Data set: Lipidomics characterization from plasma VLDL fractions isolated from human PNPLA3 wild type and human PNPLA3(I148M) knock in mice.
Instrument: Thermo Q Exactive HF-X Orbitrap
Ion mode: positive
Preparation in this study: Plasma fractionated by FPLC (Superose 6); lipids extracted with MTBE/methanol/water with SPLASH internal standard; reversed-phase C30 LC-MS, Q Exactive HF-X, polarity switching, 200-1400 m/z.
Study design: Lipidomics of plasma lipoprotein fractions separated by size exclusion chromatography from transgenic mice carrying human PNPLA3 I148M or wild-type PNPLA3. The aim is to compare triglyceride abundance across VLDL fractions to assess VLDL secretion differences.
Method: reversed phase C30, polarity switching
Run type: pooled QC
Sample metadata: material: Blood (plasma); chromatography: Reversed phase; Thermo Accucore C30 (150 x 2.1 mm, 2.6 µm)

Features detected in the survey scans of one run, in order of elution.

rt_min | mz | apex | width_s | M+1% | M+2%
12.32 | 353.1538 | 5.1e5 | 12 | - | -
12.32 | 279.1059 | 4.2e5 | 11 | - | -
12.32 | 494.4756 | 3.7e5 | 15 | - | -
12.32 | 720.6360 | 3.3e5 | 5 | - | -
12.32 | 255.1810 | 2.4e5 | 3 | - | -
12.32 | 270.2421 | 2.4e5 | 18 | - | -
12.32 | 330.0307 | 2.3e5 | 10 | - | -
12.32 | 232.1118 | 2.2e5 | 7 | - | -
12.32 | 999.8654 | 1.9e5 | 3 | - | -
12.33 | 303.1170 | 5.9e5 | 35 | - | -
12.33 | 890.5757 | 4.6e5 | 5 | 67 | -
12.33 | 299.1822 | 4.4e5 | 11 | - | -
12.33 | 265.0903 | 4.3e5 | 10 | - | -
12.33 | 567.4909 | 3.3e5 | 14 | - | -
12.33 | 301.4866 | 2.7e5 | 18 | - | -
12.33 | 836.5956 | 1.8e5 | 3 | - | -
12.34 | 549.5352 | 6.0e5 | 19 | 38 | -
12.34 | 211.1915 | 4.9e5 | 279 | - | -
12.34 | 269.0641 | 4.8e5 | 14 | - | -
12.34 | 409.3121 | 4.6e5 | 8 | - | -
12.34 | 736.6343 | 4.6e5 | 5 | - | -
12.34 | 386.3775 | 4.3e5 | 6 | - | -
12.34 | 477.4776 | 4.0e5 | 62 | - | -
12.34 | 362.1505 | 3.6e5 | 40 | - | -
12.34 | 223.0695 | 3.5e5 | 12 | - | -
12.34 | 331.1119 | 2.7e5 | 34 | - | -
12.34 | 241.1655 | 2.5e5 | 140 | - | -
12.34 | 665.6035 | 2.4e5 | 18 | - | -
12.34 | 429.3721 | 2.4e5 | 7 | - | -
12.34 | 301.4926 | 2.0e5 | 4 | - | -
12.34 | 276.1062 | 2.0e5 | 13 | - | -
12.34 | 475.4617 | 2.0e5 | 9 | - | -
12.34 | 283.2239 | 1.9e5 | 4 | - | -
12.34 | 323.1447 | 1.9e5 | 18 | - | -
12.34 | 384.3466 | 1.8e5 | 29 | - | -
12.34 | 683.6084 | 5.6e5 | 28 | - | -
12.34 | 792.5891 | 4.6e5 | 9 | 52 | -
12.34 | 381.1487 | 3.5e5 | 13 | - | -
12.34 | 281.1215 | 3.4e5 | 13 | - | -
12.34 | 282.1168 | 2.4e5 | 10 | - | -
12.34 | 508.4906 | 2.0e5 | 27 | - | -
12.34 | 219.1447 | 1.8e5 | 4 | - | -
12.34 | 415.2111 | 1.8e5 | 4 | - | -
12.34 | 241.0694 | 1.8e5 | 3 | - | -
12.35 | 786.5245 | 2.8e5 | 6 | - | -
12.35 | 319.1719 | 2.7e5 | 13 | - | -
12.35 | 267.2175 | 2.4e5 | 10 | - | -
12.35 | 423.3445 | 2.4e5 | 12 | - | -
12.35 | 223.1176 | 2.2e5 | 17 | - | -
12.35 | 329.1929 | 2.2e5 | 5 | - | -
12.35 | 271.2262 | 2.2e5 | 28 | - | -
12.35 | 344.1757 | 2.2e5 | 10 | - | -
12.35 | 799.7229 | 2.1e5 | 9 | - | -
12.35 | 269.1717 | 2.1e5 | 28 | - | -
12.35 | 1021.8488 | 1.9e5 | 6 | - | -
12.35 | 443.1824 | 1.8e5 | 10 | - | -
12.36 | 739.5899 | 4.8e5 | 3 | - | -
12.36 | 339.1382 | 4.5e5 | 14 | - | -
12.36 | 285.1665 | 2.8e5 | 16 | - | -
12.36 | 275.1228 | 2.7e5 | 12 | - | -
12.36 | 805.6209 | 2.7e5 | 6 | - | -
12.36 | 299.2576 | 2.6e5 | 6 | - | -
12.36 | 277.2381 | 2.5e5 | 135 | - | -
12.36 | 685.6589 | 2.3e5 | 4 | - | -
12.36 | 430.3631 | 2.2e5 | 8 | - | -
12.36 | 254.1240 | 2.1e5 | 27 | - | -
12.36 | 337.1594 | 2.1e5 | 7 | - | -
12.36 | 327.0074 | 1.9e5 | 5 | - | -
12.36 | 669.6203 | 1.8e5 | 5 | - | -
12.36 | 327.1769 | 1.8e5 | 11 | - | -
12.36 | 791.6883 | 1.8e5 | 9 | - | -
12.37 | 346.3326 | 4.0e5 | 6 | - | -
12.37 | 246.2424 | 2.2e5 | 17 | - | -
12.37 | 336.3255 | 2.1e5 | 28 | - | -
12.38 | 734.5598 | 3.8e5 | 13 | - | -
12.38 | 406.3285 | 3.0e5 | 23 | - | -
12.38 | 392.3128 | 3.0e5 | 19 | - | -
12.38 | 591.5641 | 2.8e5 | 11 | - | -
12.38 | 787.6179 | 2.4e5 | 6 | - | -
12.38 | 443.3335 | 2.3e5 | 7 | - | -
12.38 | 263.1247 | 2.3e5 | 93 | - | -
12.38 | 875.7541 | 2.3e5 | 4 | - | -
12.38 | 815.7160 | 1.9e5 | 23 | - | -
12.38 | 213.1095 | 1.8e5 | 13 | - | -
12.38 | 251.1110 | 4.8e5 | 10 | - | -
12.38 | 741.5534 | 3.4e5 | 7 | - | -
12.38 | 294.2272 | 2.1e5 | 52 | - | -
12.38 | 301.1615 | 2.1e5 | 5 | - | -
12.38 | 252.1804 | 2.1e5 | 12 | - | -
12.38 | 551.2400 | 2.0e5 | 9 | - | -
12.38 | 763.5355 | 1.9e5 | 8 | - | -
12.39 | 831.6273 | 5.4e5 | 6 | - | -
12.39 | 725.6873 | 3.4e5 | 22 | - | -
12.39 | 323.2980 | 2.9e5 | 253 | - | -
12.39 | 366.2481 | 2.7e5 | 9 | - | -
12.39 | 771.6925 | 2.3e5 | 8 | - | -
12.39 | 244.1652 | 2.0e5 | 24 | - | -
12.39 | 578.5699 | 1.8e5 | 12 | - | -
12.40 | 780.5109 | 2.2e5 | 7 | - | -
12.40 | 546.4872 | 2.1e5 | 4 | - | -
